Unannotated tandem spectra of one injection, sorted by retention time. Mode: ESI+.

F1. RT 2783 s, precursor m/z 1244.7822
389.2066 38
669.1776 42
774.4799 53
799.9081 33
939.2162 36
953.9856 98
1090.1068 35
1159.0887 54
1172.7617 37
1227.0594 100

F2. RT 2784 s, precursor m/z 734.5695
184.0937 100
185.1996 3
496.4996 5
549.5886 31
593.6359 3
658.7144 44
676.6508 51
716.7046 5

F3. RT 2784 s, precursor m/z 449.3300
141.1680 57
142.0643 47
289.1475 26
290.1196 72
291.2474 81
308.2928 25
309.2360 27
413.4897 14
431.4220 100
432.4475 14

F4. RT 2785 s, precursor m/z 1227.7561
520.5668 41
522.8489 43
704.7668 36
845.7028 97
846.7212 65
862.8646 40
968.0377 28
1192.0497 35
1204.3993 43
1209.8994 100

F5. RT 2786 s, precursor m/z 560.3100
135.0763 10
136.0493 3
391.4077 100
392.4623 33
393.4207 45
515.5740 2
542.6464 4
543.6346 4

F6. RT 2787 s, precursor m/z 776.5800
184.0609 100
184.9480 6
387.3687 5
390.3121 8
593.5916 5
635.7288 10
717.5905 22
758.0198 5
758.6947 87
759.7010 4

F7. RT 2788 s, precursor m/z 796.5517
95.0858 4
109.1014 3
176.9927 3
184.0733 74
195.0028 100
196.0062 8
313.2740 3
601.5187 19
602.5218 18
624.5046 9

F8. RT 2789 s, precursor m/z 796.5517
184.0252 6
194.9669 12
526.4521 4
601.6187 100
602.6144 11
623.7866 6
624.5864 40
655.7606 9
737.6562 4
778.7125 13

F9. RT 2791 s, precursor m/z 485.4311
233.2111 8
368.8413 8
369.9221 9
384.4531 8
427.5200 17
429.1505 12
440.4313 7
443.4491 7
449.4966 5
467.4634 100

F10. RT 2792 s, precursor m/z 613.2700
203.2550 3
269.2984 7
327.3918 100
340.0779 13
356.1613 2
357.1494 2
358.2793 2
381.4373 2
594.9694 3
596.2604 79

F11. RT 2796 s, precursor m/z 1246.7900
633.4603 61
664.2035 21
750.6256 25
955.7634 30
966.1029 24
978.8198 21
1045.0260 27
1064.7118 100
1166.1431 33
1229.1417 43

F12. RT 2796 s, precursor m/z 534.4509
447.4993 94
474.3988 10
479.3971 15
489.7124 10
492.5836 9
498.6100 8
502.4846 13
516.5219 100
517.5353 60
525.7033 12

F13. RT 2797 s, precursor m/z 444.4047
177.1330 9
321.3209 8
399.3898 12
402.3737 9
409.4110 8
416.4019 19
426.5152 49
427.5024 100
428.4309 15
429.2465 20

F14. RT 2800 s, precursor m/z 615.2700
240.2772 10
241.3036 9
270.3016 3
329.3748 8
341.1011 3
342.1574 13
502.5645 4
597.6544 27
598.3109 100
607.0443 4

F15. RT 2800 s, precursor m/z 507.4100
253.2573 4
293.2905 2
349.4282 3
377.4377 3
448.5414 10
449.4842 3
462.4187 12
471.6745 8
475.4452 3
489.5257 100

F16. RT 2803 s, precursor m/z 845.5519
95.0859 4
142.0506 8
184.0733 100
185.0770 4
207.9984 4
264.2686 39
265.2722 24
287.2395 4
521.5107 3
606.5525 18

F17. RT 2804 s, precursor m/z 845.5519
264.3219 7
503.5991 14
521.7215 10
559.4932 5
585.6597 95
605.6265 19
606.6629 100
660.6697 6
728.6412 28
827.7811 13

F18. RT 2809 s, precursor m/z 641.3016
283.2912 25
500.6826 36
517.5565 20
572.6249 68
585.6309 100
595.8252 19
596.5438 22
622.8122 30
623.6331 60
624.5210 30

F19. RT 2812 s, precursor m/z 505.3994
113.0980 57
235.7715 57
253.2313 30
259.2340 79
309.2800 53
447.9343 62
455.7228 44
469.6844 35
473.7387 100
488.6880 53

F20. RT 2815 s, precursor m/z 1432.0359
704.6418 85
705.3139 3
718.6702 14
728.6450 100
729.4904 5
742.6804 14
887.7572 5
911.6824 5
1373.2195 6

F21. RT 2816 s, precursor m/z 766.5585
184.0734 18
267.2371 3
341.3259 6
377.4483 3
403.3693 8
583.6304 4
625.6327 100
707.5461 32
748.6758 17
749.6100 11

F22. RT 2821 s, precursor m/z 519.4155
267.2790 4
393.2425 3
445.5184 5
459.3715 5
463.3963 8
477.4430 6
483.5431 6
501.5471 100
502.5053 11
511.1469 4

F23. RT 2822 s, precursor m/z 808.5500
184.0860 9
361.3506 4
364.3191 13
568.3879 11
583.6570 100
613.6522 8
623.6521 20
667.6888 4
724.6827 59
790.7180 10

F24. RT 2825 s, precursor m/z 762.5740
184.0128 15
575.6838 2
576.6391 2
577.6649 19
621.5672 100
704.6172 39
705.3741 2
730.6145 2
744.6520 5
745.6406 3

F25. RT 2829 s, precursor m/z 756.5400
184.0498 100
185.0321 27
186.0616 9
460.4843 5
615.6058 5
643.5760 2
697.5782 6
738.6344 6

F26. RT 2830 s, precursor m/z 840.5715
184.1067 12
544.4918 9
570.4578 84
572.4836 9
600.4469 5
655.7266 100
699.5414 6
742.8278 5
808.7584 20
822.7167 41

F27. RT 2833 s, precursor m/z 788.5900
184.0766 18
601.6724 11
602.7087 17
603.6635 100
647.6644 19
690.6356 4
730.7197 11
756.6927 2
770.6783 14
771.6517 2

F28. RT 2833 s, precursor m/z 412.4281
301.2384 28
342.4012 10
352.3026 15
354.3950 9
367.4065 6
368.3409 5
370.3182 6
377.4208 53
394.3993 100
395.4174 61

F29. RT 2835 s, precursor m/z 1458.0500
704.6342 52
728.6572 100
729.6553 50
730.6559 72
742.6776 15
743.6782 9
744.6750 10
754.6699 68
768.6852 10
1399.2056 9

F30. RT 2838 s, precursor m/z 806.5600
184.0780 100
185.0592 21
186.0602 8
419.4451 3
445.3982 3
665.7095 3
788.7539 13

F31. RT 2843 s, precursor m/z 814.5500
184.0498 20
454.4190 4
526.4835 4
544.4407 100
627.6654 13
628.6783 15
629.6694 95
673.6542 6
782.7321 26
796.7400 28

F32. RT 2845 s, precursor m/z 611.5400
203.2238 16
269.2460 78
281.2331 16
287.2670 22
307.3480 51
355.1504 81
356.1153 100
357.1240 44
371.2348 12
593.6127 21

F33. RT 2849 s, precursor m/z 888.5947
627.7869 22
628.6932 100
702.8221 14
703.7073 85
757.6462 15
830.7964 12
852.6173 9
853.8590 9
870.7429 48
871.7057 13

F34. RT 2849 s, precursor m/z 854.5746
183.9983 100
385.3013 19
470.4126 41
669.6326 41
713.7303 14
767.6434 15
794.6578 23
819.7373 12
836.7021 97
837.7889 27

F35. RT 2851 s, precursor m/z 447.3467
83.0957 2
99.1211 14
141.0914 56
149.0115 8
167.1376 2
288.0096 5
289.1895 100
307.2105 30
391.3432 3
429.5059 3

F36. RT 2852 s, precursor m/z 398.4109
97.1015 12
334.2227 7
352.3912 11
370.4033 100
380.4222 87

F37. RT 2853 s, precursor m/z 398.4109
199.2006 8
255.2213 13
299.2839 71
309.3517 4
338.3322 6
340.3805 5
356.3409 6
380.4541 100
381.4107 49
389.8932 4

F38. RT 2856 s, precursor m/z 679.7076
184.0732 100
185.0770 27
186.0776 13
340.3573 23
341.3610 26

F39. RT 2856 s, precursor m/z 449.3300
86.1125 9
142.1224 39
289.3369 28
290.2191 82
291.2402 62
308.1111 23
309.2323 16
313.3406 17
431.4655 100
432.3593 11

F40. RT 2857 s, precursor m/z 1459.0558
704.7000 3
728.7650 7
729.8911 10
730.7106 100
731.6837 8
744.7222 15
754.7197 3
755.7032 4
913.7943 6
1401.2141 3

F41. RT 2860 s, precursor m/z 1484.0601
728.6818 5
729.7458 6
730.6940 84
744.6957 11
754.6698 100
755.6987 5
768.6761 13
913.8208 5
937.7521 6
1425.2020 5

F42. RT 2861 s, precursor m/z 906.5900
341.1143 22
355.1517 24
429.2645 79
808.7948 17
846.8073 18
848.7308 22
871.9769 18
874.8665 22
888.8708 100
889.7375 51

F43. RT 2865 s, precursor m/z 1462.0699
730.7529 93
731.6797 100
732.6301 21
744.7120 13
745.6888 16
746.6886 3
913.7362 5
914.7860 7
1402.1544 5
1403.1960 2

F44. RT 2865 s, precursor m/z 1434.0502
704.5973 87
705.6345 3
718.6077 13
730.6005 100
731.6535 2
744.6706 14
887.6556 5
913.6971 8
1375.1133 5

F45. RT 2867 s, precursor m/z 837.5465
184.0432 6
651.6652 7
652.7322 15
653.6509 100
697.6367 6
740.7034 4
803.7445 6
806.7266 3
820.7430 11
821.6333 3

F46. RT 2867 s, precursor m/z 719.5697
184.0826 100
701.7135 25

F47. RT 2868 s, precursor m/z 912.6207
577.6986 23
652.4978 12
727.6719 100
741.6364 11
771.6453 10
781.7354 28
854.7341 72
877.7057 13
894.6833 39
895.5021 18

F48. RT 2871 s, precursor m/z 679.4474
184.0734 100
185.0770 15
439.2033 22
455.1982 11
493.2498 11
495.2663 23
511.2605 81
549.3124 6
567.3234 35
623.3859 6

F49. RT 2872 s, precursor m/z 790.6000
184.0517 26
520.4363 43
605.6710 100
649.6284 40
705.6241 14
731.7100 15
732.6677 69
758.6918 19
772.6489 58
773.5909 14

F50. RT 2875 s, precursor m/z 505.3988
193.1165 5
251.2669 5
364.3237 14
431.7428 8
446.4754 11
449.5197 10
459.6839 11
461.6523 9
487.5965 100
497.1037 7

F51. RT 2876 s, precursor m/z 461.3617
99.1113 34
113.1399 5
141.0918 67
149.0200 6
155.1302 54
289.1989 100
303.2133 76
307.2751 33
321.2579 26
444.4969 5

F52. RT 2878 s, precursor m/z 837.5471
577.7678 2
624.6713 8
651.8198 11
652.6641 100
695.6810 5
696.7094 70
706.7264 4
819.6907 4

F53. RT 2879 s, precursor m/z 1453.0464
720.8313 81
721.7179 71
730.8334 48
731.8026 64
732.6883 100
733.7482 36
734.6976 73
914.8900 74
915.8068 63
916.6924 50

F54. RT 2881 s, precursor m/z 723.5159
104.1068 2
125.0000 3
184.0733 100
185.0768 41
186.0777 50
187.0812 11
246.0524 2

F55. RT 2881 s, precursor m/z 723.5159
184.1046 100
185.0667 65
186.0428 37
664.7753 12
665.6715 13
679.6881 9
691.9072 11
704.7085 14
705.6885 48
706.6384 30

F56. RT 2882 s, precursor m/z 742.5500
184.0788 75
351.3489 19
392.4653 3
601.5819 20
682.7001 11
683.6018 100
684.2377 4
724.6553 16
725.7031 4

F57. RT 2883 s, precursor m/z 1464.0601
184.0732 100
185.0764 14
186.0779 8
332.1716 3
406.1597 3
589.2036 3
1235.1176 3
1259.2362 3
1285.5881 6
1297.2472 24

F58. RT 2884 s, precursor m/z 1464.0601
730.7007 73
731.6769 95
732.6821 100
733.6921 63
734.8013 40
741.6909 25
744.7245 12
745.7181 18
746.5869 12
747.7645 19

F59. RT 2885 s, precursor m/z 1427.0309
693.8182 27
694.6647 14
706.7584 27
720.8234 26
733.7757 18
735.7710 31
752.7357 100
1202.9385 12
1233.8927 15
1409.1594 23

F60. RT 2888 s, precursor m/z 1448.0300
693.7036 100
718.6396 48
719.9611 37
728.5891 70
729.5964 32
730.7446 73
744.7405 41
746.0048 36
754.6624 43
912.6821 59

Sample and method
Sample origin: Mus musculus; MERS coronavirus
Mass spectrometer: LTQ Orbitrap Velos
Sample: method: lipidomics LC-MS/MS positive mode, LTQ Orbitrap Velos, HSS T3; strain: C57BL/6J-hDPP4; time: day 2; dose: 5x10^4 pfu; treatment: icMERS-CoV MA1 infection, 5x10^4 pfu; material: lung
Study: Mouse lung lipidome response to an icMERS coronavirus MM001
Keywords: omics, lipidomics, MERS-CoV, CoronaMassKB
